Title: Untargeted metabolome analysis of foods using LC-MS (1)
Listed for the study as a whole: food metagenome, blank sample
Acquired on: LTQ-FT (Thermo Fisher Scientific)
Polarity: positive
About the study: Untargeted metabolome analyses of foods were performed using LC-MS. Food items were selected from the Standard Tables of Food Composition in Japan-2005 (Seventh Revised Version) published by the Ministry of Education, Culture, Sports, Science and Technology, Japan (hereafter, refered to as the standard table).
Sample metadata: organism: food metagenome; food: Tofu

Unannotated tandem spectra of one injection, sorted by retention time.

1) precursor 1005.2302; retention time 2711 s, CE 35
m/z 517.932   25 / 639.291   51 / 665.322   39 / 695.127   19 / 703.648   14 / 751.588   10 / 774.833   31 / 783.268   28 / 823.551   49 / 872.241   20 / 891.121   38 / 926.584   59 / 930.242   54 / 931.203   10 / 935.122   28 / 943.009   49 / 968.070   100 / 974.279   9 / 974.950   61 / 977.696   9.

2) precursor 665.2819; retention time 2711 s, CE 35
m/z 511.321   2 / 616.343   10 / 634.362   2 / 647.307   17 / 648.296   100.

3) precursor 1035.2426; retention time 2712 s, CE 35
m/z 471.294   20 / 595.179   10 / 761.300   22 / 852.507   100 / 886.042   55 / 912.170   11 / 923.930   44 / 977.678   11 / 1012.534   43.

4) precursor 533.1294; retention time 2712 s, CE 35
m/z 285.107   100 / 286.115   17.

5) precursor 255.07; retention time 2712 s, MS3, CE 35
m/z 133.041   2 / 136.905   58 / 138.073   4 / 145.026   11 / 153.012   2 / 156.990   4 / 164.978   4 / 171.062   2 / 181.108   8 / 185.031   3 / 199.046   100 / 200.114   8 / 209.127   3 / 211.153   5 / 212.998   6 / 227.026   61 / 228.191   8 / 237.105   25 / 238.141   6.

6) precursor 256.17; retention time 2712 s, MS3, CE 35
m/z 136.999   38 / 137.975   24 / 141.169   3 / 145.157   4 / 146.124   8 / 158.298   5 / 159.058   3 / 165.891   5 / 182.134   4 / 186.149   8 / 199.062   16 / 200.113   100 / 209.102   2 / 210.139   6 / 212.200   8 / 227.107   5 / 228.123   74 / 238.100   42.

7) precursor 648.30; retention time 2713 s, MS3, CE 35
m/z 616.252   100.

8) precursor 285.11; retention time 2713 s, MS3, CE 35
m/z 145.167   7 / 167.094   4 / 211.226   2 / 225.109   27 / 226.236   5 / 229.083   7 / 230.259   9 / 254.126   7 / 257.391   6 / 258.140   15 / 270.130   100 / 271.139   54.

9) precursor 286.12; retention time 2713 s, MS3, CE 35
m/z 145.049   4 / 167.964   14 / 197.039   2 / 198.496   11 / 225.167   7 / 225.994   32 / 230.003   41 / 232.978   6 / 254.150   7 / 255.540   8 / 258.138   3 / 271.106   100.

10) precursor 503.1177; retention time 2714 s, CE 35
m/z 255.092   100 / 256.131   20.

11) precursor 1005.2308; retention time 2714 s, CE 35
m/z 489.188   9 / 497.456   17 / 499.466   24 / 500.109   8 / 559.646   8 / 622.365   12 / 721.560   19 / 758.470   15 / 759.190   15 / 807.387   100 / 813.637   18 / 864.717   72 / 873.752   72 / 899.711   12 / 923.694   67 / 930.313   25 / 931.513   24 / 936.000   9 / 942.299   15 / 954.525   86 / 955.448   78 / 960.415   91 / 962.760   29 / 988.705   27 / 990.045   20 / 990.955   64.

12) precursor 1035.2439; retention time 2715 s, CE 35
m/z 308.188   31 / 516.569   12 / 524.141   47 / 761.683   13 / 828.650   27 / 855.161   13 / 942.886   50 / 949.050   100 / 1023.574   11.

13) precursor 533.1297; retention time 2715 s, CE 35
m/z 285.105   100 / 286.174   39.

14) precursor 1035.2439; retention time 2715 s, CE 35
m/z 368.154   100 / 371.236   34 / 445.235   39 / 530.899   63 / 540.061   79 / 542.418   31 / 775.173   66 / 815.694   19.

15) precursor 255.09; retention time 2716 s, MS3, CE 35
m/z 132.948   3 / 136.892   63 / 137.952   6 / 144.997   11 / 148.993   3 / 157.018   2 / 165.046   2 / 181.053   4 / 185.049   6 / 199.066   100 / 200.172   11 / 209.065   4 / 211.038   6 / 227.035   67 / 228.157   6 / 237.104   26 / 238.212   3.

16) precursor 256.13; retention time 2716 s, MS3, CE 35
m/z 89.025   2 / 121.992   3 / 136.961   32 / 137.909   33 / 145.253   7 / 146.203   4 / 154.093   3 / 157.851   4 / 165.217   2 / 166.127   3 / 170.161   5 / 170.973   3 / 171.904   2 / 181.888   10 / 186.047   10 / 199.297   34 / 200.105   94 / 210.066   3 / 212.071   6 / 213.169   4 / 214.250   2 / 227.979   100 / 238.125   35.

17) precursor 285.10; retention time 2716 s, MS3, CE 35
m/z 144.907   9 / 166.952   6 / 197.050   2 / 225.118   16 / 226.102   4 / 229.171   17 / 254.178   2 / 257.079   11 / 258.180   3 / 267.149   3 / 270.076   100 / 271.114   30.

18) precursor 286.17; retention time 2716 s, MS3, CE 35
m/z 144.979   5 / 146.080   9 / 168.063   6 / 197.263   3 / 225.188   4 / 226.106   26 / 230.155   20 / 255.305   3 / 258.196   16 / 268.107   3 / 269.852   6 / 271.150   100.

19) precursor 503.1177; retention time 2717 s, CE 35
m/z 255.075   100.

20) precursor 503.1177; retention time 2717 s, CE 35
m/z 255.104   100 / 256.094   25.

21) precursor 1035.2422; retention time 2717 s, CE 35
m/z 511.321   5 / 596.706   11 / 628.662   8 / 726.547   13 / 740.166   12 / 886.279   5 / 954.607   6 / 963.412   13 / 1021.675   100.

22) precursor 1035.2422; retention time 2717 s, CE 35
m/z 441.047   41 / 531.564   69 / 598.480   49 / 784.035   61 / 788.376   69 / 927.491   100 / 1019.721   37.

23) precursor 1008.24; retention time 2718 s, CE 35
m/z 526.542   14 / 573.455   15 / 593.546   4 / 626.563   7 / 627.669   13 / 680.710   8 / 717.656   21 / 828.449   15 / 860.792   6 / 903.589   6 / 924.882   13 / 962.351   100 / 979.661   18 / 989.747   17 / 995.607   13.

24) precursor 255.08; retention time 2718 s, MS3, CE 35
m/z 132.980   3 / 136.996   41 / 144.849   12 / 157.021   4 / 165.146   4 / 171.179   5 / 181.077   6 / 185.058   3 / 199.041   100 / 209.178   4 / 211.121   9 / 212.954   3 / 227.049   62 / 237.075   21 / 255.083   11.

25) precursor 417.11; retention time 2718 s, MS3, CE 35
m/z 255.112   100 / 399.339   10.

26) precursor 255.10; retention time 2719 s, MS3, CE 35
m/z 132.994   2 / 137.012   54 / 137.998   4 / 145.042   8 / 157.071   4 / 165.091   3 / 180.960   4 / 185.149   3 / 199.083   100 / 200.057   8 / 209.103   6 / 211.126   5 / 227.139   60 / 228.099   6 / 237.090   28.

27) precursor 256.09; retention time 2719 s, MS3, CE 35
m/z 121.077   3 / 136.973   30 / 137.942   21 / 145.243   2 / 145.943   9 / 155.208   3 / 166.061   3 / 180.926   2 / 182.180   3 / 186.225   4 / 198.906   32 / 200.043   100 / 209.857   6 / 212.076   9 / 214.354   3 / 227.059   12 / 228.058   66 / 238.139   42.

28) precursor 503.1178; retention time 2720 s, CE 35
m/z 255.047   100.

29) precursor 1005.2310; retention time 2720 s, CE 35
m/z 589.491   22 / 657.439   36 / 713.749   12 / 757.329   63 / 779.636   56 / 791.007   100 / 900.757   23 / 919.295   40 / 981.077   69 / 987.077   38.

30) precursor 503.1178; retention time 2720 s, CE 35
m/z 255.165   79 / 256.119   100 / 257.090   19.

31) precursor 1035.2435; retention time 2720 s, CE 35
m/z 510.197   28 / 518.289   13 / 591.409   14 / 736.205   32 / 901.116   7 / 931.481   28 / 933.600   100 / 965.296   82 / 984.867   42 / 1005.229   22 / 1011.158   89 / 1014.531   56.

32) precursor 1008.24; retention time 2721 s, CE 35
m/z 283.834   12 / 577.457   12 / 595.605   12 / 674.746   6 / 699.878   7 / 713.991   34 / 773.369   42 / 878.550   69 / 884.678   14 / 950.902   100 / 953.283   8 / 955.318   83 / 962.383   57 / 965.723   31 / 988.764   41 / 997.500   38.

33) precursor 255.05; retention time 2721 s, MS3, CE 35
m/z 133.092   2 / 137.000   47 / 145.012   12 / 152.980   2 / 157.074   5 / 165.125   7 / 171.080   4 / 180.923   6 / 185.109   5 / 199.045   100 / 209.105   7 / 211.086   4 / 212.976   2 / 227.096   68 / 237.096   42.

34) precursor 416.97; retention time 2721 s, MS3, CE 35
m/z 255.073   100 / 338.136   6.

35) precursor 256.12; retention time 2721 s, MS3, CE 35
m/z 134.117   2 / 136.970   31 / 138.040   33 / 139.035   11 / 145.060   2 / 145.993   3 / 149.136   3 / 156.029   3 / 158.084   3 / 165.111   2 / 166.209   4 / 167.135   3 / 171.922   4 / 184.234   4 / 186.015   3 / 199.207   16 / 200.046   100 / 201.120   28 / 210.053   6 / 212.158   3 / 227.262   12 / 228.079   68 / 229.169   31 / 237.053   6 / 238.129   30 / 239.132   16.

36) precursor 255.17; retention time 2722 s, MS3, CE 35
m/z 132.955   6 / 137.034   62 / 138.026   25 / 140.961   2 / 145.074   10 / 146.011   4 / 148.940   3 / 157.081   5 / 158.048   2 / 164.981   3 / 181.139   9 / 182.132   7 / 185.010   8 / 199.060   91 / 200.152   100 / 208.993   4 / 209.962   3 / 211.136   9 / 212.119   4 / 213.173   3 / 226.534   3 / 227.205   58 / 228.166   60 / 237.067   17 / 238.146   31.

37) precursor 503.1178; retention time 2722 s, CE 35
m/z 255.064   100.

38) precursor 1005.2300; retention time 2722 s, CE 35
m/z 507.336   44 / 508.144   13 / 509.271   19 / 686.132   20 / 710.160   36 / 755.231   27 / 756.326   17 / 757.234   76 / 918.023   60 / 919.350   15 / 968.433   100 / 986.929   31.

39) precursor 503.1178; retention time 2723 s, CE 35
m/z 255.091   80 / 256.121   100 / 257.183   35.

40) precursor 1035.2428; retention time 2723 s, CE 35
m/z 606.196   10 / 628.017   10 / 691.820   5 / 733.776   10 / 734.395   25 / 764.839   13 / 779.125   30 / 844.681   26 / 848.480   78 / 908.620   19 / 931.350   8 / 949.802   13 / 961.505   10 / 964.365   86 / 969.755   40 / 975.703   29 / 979.997   13 / 988.674   19 / 1000.734   6 / 1008.630   100 / 1010.745   42 / 1015.106   98 / 1018.964   26 / 1022.470   7.
